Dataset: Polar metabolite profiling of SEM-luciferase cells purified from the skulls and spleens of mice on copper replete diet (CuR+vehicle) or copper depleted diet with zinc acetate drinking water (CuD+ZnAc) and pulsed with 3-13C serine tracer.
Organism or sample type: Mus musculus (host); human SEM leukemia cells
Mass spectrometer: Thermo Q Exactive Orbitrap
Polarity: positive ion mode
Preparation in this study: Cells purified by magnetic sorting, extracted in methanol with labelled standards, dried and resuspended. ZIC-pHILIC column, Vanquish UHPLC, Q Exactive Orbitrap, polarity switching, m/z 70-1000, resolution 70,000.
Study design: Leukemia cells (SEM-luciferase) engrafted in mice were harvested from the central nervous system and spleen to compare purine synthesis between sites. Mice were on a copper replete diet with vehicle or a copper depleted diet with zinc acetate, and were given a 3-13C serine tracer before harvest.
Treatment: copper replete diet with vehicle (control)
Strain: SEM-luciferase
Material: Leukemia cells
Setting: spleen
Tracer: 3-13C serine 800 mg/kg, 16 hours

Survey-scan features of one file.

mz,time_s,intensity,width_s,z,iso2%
435.913,196,2.8e5,64,-,-
815.602,196,2.0e5,29,-,-
442.012,197,7.6e5,31,-,-
313.131,197,2.9e5,41,-,-
239.123,197,2.0e5,45,-,-
628.348,197,1.6e5,16,-,-
235.003,197,1.6e5,7,-,-
90.177,197,1.2e5,16,-,-
131.033,198,4.8e5,13,-,-
326.994,198,1.9e5,20,-,-
328.991,198,1.8e5,18,-,-
90.055,198,1.4e5,13,-,-
152.034,198,1.3e5,22,-,-
112.086,199,1.2e6,7,-,-
163.097,199,3.6e5,13,-,-
141.065,199,2.3e5,16,-,-
75.055,199,2.2e5,16,-,-
349.167,199,1.6e5,7,-,-
217.115,199,1.4e5,10,-,-
213.085,200,3.5e5,41,-,-
186.075,200,3.0e5,49,-,-
869.916,200,2.2e5,64,-,-
163.075,200,1.9e5,32,-,-
602.340,200,1.5e5,7,-,-
309.215,200,1.5e5,9,-,-
818.900,201,3.6e5,39,-,-
280.153,201,2.8e5,76,-,-
171.076,201,2.6e5,18,-,-
294.106,201,2.3e5,78,-,-
426.334,201,2.2e5,22,-,-
403.096,201,2.0e5,30,-,-
740.430,201,1.9e5,11,-,-
357.219,201,1.8e5,6,-,-
522.321,201,1.7e5,8,-,-
420.296,201,1.6e5,9,-,-
302.184,201,1.6e5,15,-,-
165.017,201,1.4e5,9,-,-
97.076,202,8.9e5,9,-,-
127.086,202,6.1e5,17,-,-
202.107,202,6.0e5,59,-,-
170.092,202,2.6e5,14,-,-
693.376,202,1.8e5,10,-,-
649.349,202,1.7e5,17,-,-
228.228,202,1.7e5,71,-,-
181.089,204,1.7e5,20,-,-
158.117,204,1.6e5,11,-,-
232.077,205,2.1e5,11,-,-
628.850,205,2.0e5,5,-,-
219.054,205,1.4e5,17,-,-
136.039,206,3.1e5,87,-,-
461.181,206,2.0e5,48,-,-
116.106,206,1.3e5,18,-,-
413.961,207,5.8e5,17,-,-
205.084,207,4.5e5,110,-,-
184.096,207,3.1e5,55,-,-
427.049,207,2.7e5,56,-,-
283.181,207,2.1e5,26,-,-
362.141,207,1.7e5,22,-,-
741.492,207,1.6e5,6,-,-
672.375,207,1.4e5,14,-,-
178.158,207,1.3e5,14,-,-
650.360,208,2.1e5,20,-,-
176.091,208,2.0e5,20,-,-
497.313,208,2.0e5,15,-,-
356.263,208,1.8e5,24,-,-
355.323,208,1.4e5,38,-,-
150.127,208,1.4e5,14,-,-
402.983,208,1.4e5,15,-,-
172.060,209,5.5e5,15,-,-
112.095,209,1.1e5,7,-,-
242.170,210,2.1e5,23,-,-
328.096,210,2.1e5,53,-,-
389.238,210,2.0e5,16,-,-
459.041,210,1.5e5,10,-,-
336.009,212,2.2e5,65,-,-
428.224,212,1.7e5,15,-,-
297.231,212,1.6e5,31,-,-
517.271,212,1.4e5,10,-,-
239.098,212,1.3e5,8,-,-
295.142,212,1.3e5,10,-,-
267.188,213,2.3e5,89,-,-
239.171,213,1.7e5,14,-,-
506.224,213,1.5e5,53,-,-
210.183,213,1.3e5,18,-,-
150.112,214,8.5e5,26,-,-
839.604,214,1.6e5,14,-,-
658.476,214,1.2e5,31,-,-
229.150,215,7.2e5,25,-,-
136.086,215,3.2e5,11,-,-
179.092,215,2.7e5,8,-,-
139.086,215,1.4e5,10,-,-
152.070,215,1.3e5,10,-,-
227.100,215,1.1e5,7,-,-
414.209,216,1.8e5,9,-,-
227.172,216,1.8e5,38,-,-
258.162,216,1.6e5,30,-,-
754.537,216,1.6e5,10,-,-
165.017,216,1.5e5,9,-,-
131.085,216,1.3e5,9,-,-
791.936,217,9.1e5,7,-,-
154.097,217,3.7e5,10,-,-
270.053,217,3.1e5,33,-,-
170.092,217,2.1e5,8,-,-
190.107,217,2.0e5,16,-,-
110.071,217,1.9e5,9,-,-
330.046,217,1.8e5,18,-,-
157.096,217,1.7e5,24,-,-
164.081,217,1.6e5,8,-,-
593.996,218,2.9e5,22,-,-
242.153,218,2.3e5,28,-,-
297.123,218,1.7e5,44,-,-
90.176,218,9.5e4,16,-,-
186.148,220,1.4e5,13,-,-
380.945,221,1.8e5,69,-,-
242.207,221,1.4e5,33,-,-
856.555,221,9.6e4,10,-,-
246.128,222,3.2e5,24,-,-
120.084,222,2.6e5,14,-,-
290.259,222,1.5e5,6,-,-
191.142,222,1.3e5,28,-,-
413.758,222,1.2e5,8,-,-
90.055,222,1.1e5,13,-,-
85.076,223,4.8e5,8,-,-
122.087,223,2.0e5,26,-,-
333.286,223,1.5e5,15,-,-
716.489,223,1.1e5,7,-,-
77.038,224,1.2e5,22,-,-
166.078,225,5.5e5,25,-,-
158.117,225,2.4e5,29,-,-
203.061,225,2.2e5,124,-,-
121.077,225,1.7e5,20,-,-
168.065,225,1.5e5,29,-,-
556.408,225,1.4e5,8,-,-
159.157,225,1.4e5,21,-,-
854.541,225,1.4e5,6,-,-
158.089,225,1.1e5,7,-,-
171.102,227,1.8e5,10,-,-
512.383,227,1.4e5,34,-,-
90.065,227,1.3e5,26,-,-
414.212,227,1.3e5,6,-,-
103.054,228,1.4e6,29,1,-
253.098,228,1.2e6,170,-,-
73.076,228,8.2e5,8,-,-
791.935,228,6.8e5,5,-,-
124.087,228,5.6e5,14,-,-
562.025,228,3.9e5,22,-,-
122.071,228,3.7e5,5,-,-
207.111,228,2.6e5,26,-,-
167.083,228,2.4e5,24,-,-
152.107,228,1.9e5,32,-,-
138.054,228,1.7e5,40,-,-
815.602,228,1.6e5,44,-,-
565.329,228,1.5e5,16,-,-
419.090,228,1.4e5,38,-,-
384.291,228,1.4e5,9,-,-
904.562,228,1.4e5,10,-,-
112.095,228,1.4e5,10,-,-
87.510,228,1.3e5,32,-,-
366.986,228,1.3e5,13,-,-
709.458,228,1.2e5,6,-,-
148.075,228,1.1e5,8,-,-
90.177,228,1.1e5,8,-,-
84.395,228,1.1e5,9,-,-
112.039,229,3.4e5,21,-,-
140.081,229,3.0e5,7,-,-
98.071,229,2.9e5,11,-,-
72.080,229,1.5e5,33,-,-
136.111,229,1.3e5,18,-,-
413.961,230,8.1e5,23,-,-
334.099,230,5.2e5,22,-,-
284.285,230,2.1e5,63,-,-
226.079,230,1.8e5,14,-,-
319.006,230,1.6e5,15,-,-
256.169,230,1.4e5,14,-,-
90.217,230,1.3e5,11,-,-
347.092,230,1.2e5,9,-,-
181.158,230,1.1e5,18,-,-
283.069,231,2.6e5,93,-,-
269.203,231,2.3e5,71,-,-
91.054,231,2.0e5,23,-,-
120.044,231,1.8e5,42,-,-
254.205,231,1.4e5,13,-,-
149.059,232,7.8e5,32,-,-
190.085,232,5.5e5,29,-,-
131.049,232,3.7e5,25,-,-
310.299,232,3.1e5,67,-,-
107.049,232,2.4e5,26,-,-
492.955,232,1.3e5,20,-,-
90.218,232,9.9e4,9,-,-
126.100,233,1.2e6,29,-,-
144.080,233,5.7e5,25,-,-
454.108,233,2.6e5,20,-,-
692.372,233,1.8e5,22,-,-
166.028,233,1.5e5,20,-,-
366.354,233,1.2e5,23,-,-
262.157,235,6.5e5,30,-,-
111.081,235,4.7e5,30,-,-
420.296,235,1.8e5,56,-,-
814.656,235,1.5e5,52,-,-
315.040,235,1.3e5,20,-,-
537.157,235,1.2e5,10,-,-
858.571,235,1.1e5,10,-,-
368.406,235,1.1e5,10,-,-
128.101,236,7.2e5,30,-,-
210.041,236,2.6e5,22,-,-
121.077,236,1.6e5,14,-,-
472.245,236,1.5e5,18,-,-
362.141,236,1.4e5,23,-,-
377.307,236,1.4e5,15,-,-
163.147,236,1.4e5,17,-,-
395.973,236,1.4e5,14,-,-
254.119,236,1.3e5,17,-,-
369.332,237,3.0e5,63,-,-
299.150,237,1.9e5,86,-,-
696.404,237,1.8e5,17,-,-
230.170,237,1.6e5,17,-,-
87.175,237,1.4e5,9,-,-
217.068,237,1.3e5,23,-,-
609.355,237,1.3e5,13,-,-
116.107,237,1.3e5,14,-,-
271.219,237,1.3e5,17,-,-
295.215,237,1.1e5,8,-,-
168.092,238,2.9e5,32,-,-
417.985,238,2.6e5,57,-,-
324.275,238,2.3e5,28,-,-
477.280,238,1.7e5,16,-,-
381.152,238,1.2e5,20,-,-
281.165,238,9.7e4,9,-,-
234.144,238,9.4e4,9,-,-
125.070,239,6.6e5,20,-,-
354.988,239,3.0e5,16,-,-
282.269,239,2.5e5,64,-,-
198.087,239,1.5e5,14,-,-
326.994,239,1.5e5,23,-,-
521.302,239,1.5e5,18,-,-
295.142,239,1.4e5,29,-,-
343.279,239,1.3e5,26,-,-
350.994,239,1.2e5,11,-,-
379.953,240,3.6e5,69,-,-
98.071,240,2.9e5,11,-,-
120.085,240,2.7e5,21,-,-
165.018,240,1.7e5,34,-,-
213.158,240,1.2e5,11,-,-
195.076,240,1.2e5,10,-,-
174.112,240,1.2e5,25,-,-
199.116,243,1.2e5,10,-,-
147.080,243,1.1e5,9,-,-
251.179,243,1.1e5,14,-,-
321.301,243,1.0e5,9,-,-
201.086,244,5.1e5,31,-,-
354.971,244,3.6e5,137,-,-
557.161,244,1.2e5,10,-,-
87.175,244,1.0e5,15,-,-
403.097,245,2.0e5,22,-,-
152.070,245,1.3e5,17,-,-
378.150,245,1.2e5,8,-,-
196.096,245,1.1e5,8,-,-
148.096,246,2.1e5,40,-,-
338.143,246,1.1e5,7,-,-
256.257,247,2.7e5,67,-,-
556.408,247,1.1e5,11,-,-
255.037,248,6.7e5,9,-,-
85.028,248,3.3e5,8,-,-
103.500,249,2.1e5,71,-,-
356.151,249,8.9e4,9,-,-
204.110,251,7.6e5,10,-,-
205.118,251,3.2e5,14,-,-
227.172,251,1.2e5,14,-,-
200.127,251,1.1e5,17,-,-
137.065,251,1.0e5,14,-,-
112.050,252,1.2e6,21,-,-
192.159,252,2.2e5,10,-,-
142.122,252,1.9e5,24,-,-
459.949,252,1.8e5,30,-,-
313.225,252,1.1e5,13,-,-
95.060,252,9.8e4,6,-,-
413.961,253,8.1e5,18,-,-
142.062,253,2.1e5,13,-,-
297.231,253,1.4e5,22,-,-
151.096,253,1.1e5,13,-,-
276.062,253,8.8e4,9,-,-
90.107,254,1.8e5,75,-,-
560.012,254,1.5e5,10,-,-
718.540,254,1.5e5,7,-,-
178.158,254,1.3e5,8,-,-
89.997,255,8.5e5,62,-,-
89.995,255,7.0e5,63,-,-
396.958,255,2.8e5,14,-,-
90.108,255,2.7e5,63,-,-
417.974,255,2.4e5,60,-,-
337.315,255,1.7e5,17,-,-
414.212,255,1.7e5,25,-,-
395.973,255,1.5e5,16,-,-
356.263,255,1.5e5,8,-,-
273.025,255,1.3e5,9,-,-
258.162,255,9.0e4,15,-,-
621.406,256,1.7e5,6,-,-
295.215,256,1.3e5,7,-,-
183.075,256,1.3e5,11,-,-
286.082,256,1.1e5,13,-,-
261.061,256,1.1e5,17,-,-
172.152,258,3.0e5,193,-,-
171.076,258,2.1e5,42,-,-
138.054,258,1.6e5,17,-,-
736.543,258,1.5e5,10,-,-
771.576,258,1.4e5,10,-,-
144.174,258,1.4e5,8,-,-
271.219,258,1.2e5,16,-,-
87.175,258,1.2e5,10,-,-
702.504,258,1.1e5,14,-,-
138.121,259,2.0e5,29,-,-
204.139,259,1.6e5,14,-,-
136.111,259,1.2e5,13,-,-
90.217,259,1.2e5,23,-,-
132.065,259,1.1e5,14,-,-
132.096,260,3.8e5,10,-,-
133.098,260,2.9e5,34,-,-
557.162,260,1.5e5,9,-,-
238.085,260,1.5e5,9,-,-
87.099,261,9.3e5,36,-,-
255.037,261,8.9e5,16,-,-
73.076,261,7.2e5,7,-,-
205.118,261,5.2e5,16,-,-
215.136,261,3.4e5,25,-,-
162.112,261,2.3e5,17,-,-
115.086,261,2.1e5,14,-,-
182.080,261,2.0e5,29,-,-
377.307,261,1.9e5,11,-,-
328.991,261,1.5e5,7,-,-
502.213,261,1.5e5,15,-,-
421.312,261,1.2e5,8,-,-
796.555,261,1.1e5,7,-,-
173.091,262,1.2e6,22,-,-
138.115,262,8.3e5,37,-,-
85.028,262,7.6e5,13,-,-
204.044,262,3.7e5,10,-,-
204.137,262,2.9e5,23,-,-
204.100,262,1.7e5,10,-,-
415.076,262,1.3e5,13,-,-
132.061,262,1.2e5,8,-,-
213.085,262,1.1e5,28,-,-
144.101,263,9.4e5,30,-,-
215.064,263,1.9e5,14,-,-
200.183,263,1.2e5,16,-,-
129.104,264,1.1e6,7,-,-
127.015,264,2.9e5,18,-,-
152.034,264,1.6e5,31,-,-
124.039,264,1.5e5,19,-,-
202.070,266,8.8e5,17,-,-
271.030,266,6.6e5,17,-,-
398.955,266,6.4e5,13,-,-
204.134,266,6.4e5,19,-,-
345.071,266,5.5e5,11,-,-
270.095,266,4.7e5,146,-,-
114.054,266,2.7e5,47,-,-
219.054,266,1.9e5,61,-,-
336.009,266,1.8e5,15,-,-
326.994,266,1.5e5,13,-,-
204.113,267,1.3e6,19,-,-
330.046,267,1.1e6,9,-,-
528.040,267,9.3e5,25,1,-
696.987,267,5.7e5,11,-,-
98.984,267,4.2e5,13,-,-
420.128,267,3.1e5,13,-,-
173.128,267,2.7e5,33,-,-
204.102,267,2.3e5,15,-,-
364.971,267,2.3e5,21,-,-
206.064,267,1.8e5,36,-,-
535.057,267,1.7e5,30,-,-
187.107,267,1.7e5,22,-,-
438.035,267,1.5e5,10,-,-
209.090,268,5.8e5,14,-,-
205.119,268,5.6e5,10,-,-
118.078,268,5.1e5,21,-,-
332.133,268,3.9e5,9,-,-
102.091,268,2.5e5,16,-,-
228.095,268,2.1e5,36,-,-
140.010,268,2.1e5,11,-,-
202.034,268,1.8e5,17,-,-
139.050,268,1.6e5,17,-,-
250.086,268,1.6e5,6,-,-
214.069,268,1.5e5,21,-,-
773.593,268,1.4e5,33,-,-
260.116,268,1.4e5,8,-,-
168.065,268,1.3e5,8,-,-
192.086,269,1.0e6,21,-,-
491.954,269,7.0e5,54,-,-
476.277,269,6.1e5,17,-,-
122.071,269,4.7e5,6,-,-
830.876,269,4.3e5,25,-,-
90.547,269,4.0e5,42,-,-
142.049,269,3.5e5,13,-,-
217.094,269,3.5e5,10,-,-
396.177,269,3.1e5,8,-,-
233.153,269,3.0e5,18,-,-
132.105,269,2.9e5,24,-,-
459.044,269,2.7e5,11,-,-
136.086,269,2.6e5,6,-,-
750.375,269,2.4e5,38,-,-
138.091,269,2.4e5,13,-,-
